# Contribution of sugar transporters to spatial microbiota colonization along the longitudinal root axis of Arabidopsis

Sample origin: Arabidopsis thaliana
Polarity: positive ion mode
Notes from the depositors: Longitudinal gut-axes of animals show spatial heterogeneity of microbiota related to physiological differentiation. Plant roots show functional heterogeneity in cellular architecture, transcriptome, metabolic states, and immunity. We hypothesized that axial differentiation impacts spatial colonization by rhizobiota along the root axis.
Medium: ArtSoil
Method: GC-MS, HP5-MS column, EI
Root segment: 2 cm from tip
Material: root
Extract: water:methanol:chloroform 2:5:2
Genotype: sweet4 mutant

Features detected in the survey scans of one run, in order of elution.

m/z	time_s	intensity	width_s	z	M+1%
289.2	1435	2.6e3	2	-	-
250.1	1435	2.6e3	3	-	-
242.1	1435	1.9e3	2	-	-
222.1	1435	1.7e3	2	-	-
180.0	1435	1.6e3	3	-	-
471.4	1436	1.6e4	2	1	45
123.1	1436	1.5e4	2	1	15
111.1	1436	1.5e4	2	1	12
146.1	1436	1.4e4	2	-	-
215.2	1436	1.2e4	2	-	-
67.1	1436	1.1e4	2	-	-
355.2	1436	1.0e4	3	-	-
106.1	1436	8.5e3	2	-	-
247.2	1436	8.3e3	2	-	-
171.1	1436	8.2e3	2	-	-
108.1	1436	8.2e3	2	-	-
259.2	1436	8.1e3	2	1	25
187.1	1436	7.4e3	2	-	-
229.2	1436	7.2e3	2	1	26
354.3	1436	6.8e3	2	-	-
136.1	1436	6.3e3	2	-	-
287.2	1436	5.9e3	2	-	-
368.3	1436	5.0e3	2	-	-
205.1	1436	4.5e3	3	-	-
172.1	1436	4.5e3	2	-	-
234.2	1436	4.4e3	2	-	-
200.1	1436	4.3e3	2	-	-
196.1	1436	4.2e3	2	-	-
395.4	1436	4.1e3	2	-	-
116.0	1436	3.6e3	2	-	-
301.2	1436	3.5e3	2	-	-
484.4	1436	2.7e3	2	-	-
202.1	1436	2.7e3	2	-	-
168.1	1436	2.6e3	2	-	-
153.1	1436	2.5e3	2	-	-
248.2	1436	2.5e3	2	-	-
167.0	1436	2.3e3	3	-	-
485.4	1436	2.3e3	2	-	-
68.0	1436	2.1e3	3	-	-
198.0	1436	2.0e3	2	-	-
170.0	1436	1.7e3	3	-	-
271.0	1436	1.6e3	3	-	-
101.0	1436	3.3e3	3	-	-
211.1	1436	2.7e3	3	-	-
315.1	1436	2.6e3	3	-	-
243.1	1436	2.2e3	2	-	-
339.2	1436	2.1e3	3	-	-
297.1	1436	1.6e3	3	-	-
370.3	1436	1.5e3	2	-	-
367.3	1436	4.2e3	2	-	-
216.1	1436	3.2e3	2	-	-
104.0	1436	2.7e3	3	-	-
154.0	1436	1.9e3	4	-	-
88.9	1442	1.6e3	28	-	-
67.0	1447	1.9e3	13	-	-
67.0	1455	1.5e3	6	-	-
87.0	1461	1.7e3	15	-	-
369.1	1462	3.3e3	8	-	-
223.0	1462	3.0e3	10	-	-
295.1	1462	6.4e3	9	-	-
430.1	1463	4.4e3	9	-	-
400.9	1463	2.1e3	9	-	-
415.0	1463	2.5e3	10	-	-
297.0	1463	1.6e3	8	-	-
355.1	1463	1.4e4	10	1	37
503.1	1463	3.1e3	8	-	-
431.1	1463	3.1e3	9	1	34
296.1	1463	2.2e3	8	-	-
156.0	1464	2.1e3	60	-	-
429.1	1464	9.1e3	10	-	-
504.1	1464	1.8e3	8	-	-
96.9	1468	3.2e3	52	-	-
87.0	1469	1.7e3	22	-	-
429.1	1480	1.1e4	3	1	45
295.1	1480	5.9e3	3	1	30
222.0	1480	4.8e3	3	-	-
415.0	1480	2.8e3	3	1	34
355.1	1480	1.6e4	3	1	36
503.1	1480	3.9e3	3	-	-
223.0	1480	3.3e3	3	1	22
369.1	1480	3.2e3	3	1	40
504.1	1480	2.1e3	3	-	-
431.1	1481	3.9e3	3	-	-
342.0	1481	2.9e3	5	-	-
401.0	1481	2.0e3	3	-	-
204.1	1486	3.6e3	4	-	-
361.1	1486	2.4e3	3	1	40
87.0	1490	1.6e3	41	-	-
125.0	1492	1.5e3	11	-	-
219.0	1497	2.2e3	3	-	-
236.0	1497	2.4e3	3	-	-
66.9	1504	1.8e3	74	-	-
96.9	1516	3.1e3	51	-	-
179.0	1516	1.8e3	3	-	-
156.0	1520	2.3e3	10	-	-
87.0	1527	1.6e3	13	-	-
88.9	1534	1.7e3	74	-	-
355.1	1550	1.0e4	4	-	-
431.1	1550	2.1e3	4	1	34
430.1	1550	3.2e3	4	-	-
357.1	1550	3.0e3	4	1	26
369.1	1550	2.0e3	4	-	-
221.1	1550	1.1e4	4	1	25
429.1	1550	6.7e3	4	-	-
503.1	1550	2.4e3	4	-	-
415.0	1550	2.0e3	4	1	34
295.1	1551	3.9e3	4	-	-
356.0	1551	3.7e3	4	-	-
296.0	1551	1.6e3	4	-	-
316.2	1556	4.5e3	3	-	-
175.1	1557	3.2e3	7	-	-
88.9	1557	1.7e3	27	-	-
96.9	1564	3.0e3	16	-	-
86.9	1569	1.8e3	66	-	-
96.9	1579	2.5e3	4	-	-
156.0	1582	2.1e3	60	-	-
96.9	1587	2.7e3	13	-	-
97.1	1588	2.0e3	2	-	-
156.0	1594	1.8e3	2	-	-
183.1	1601	2.0e3	3	-	-
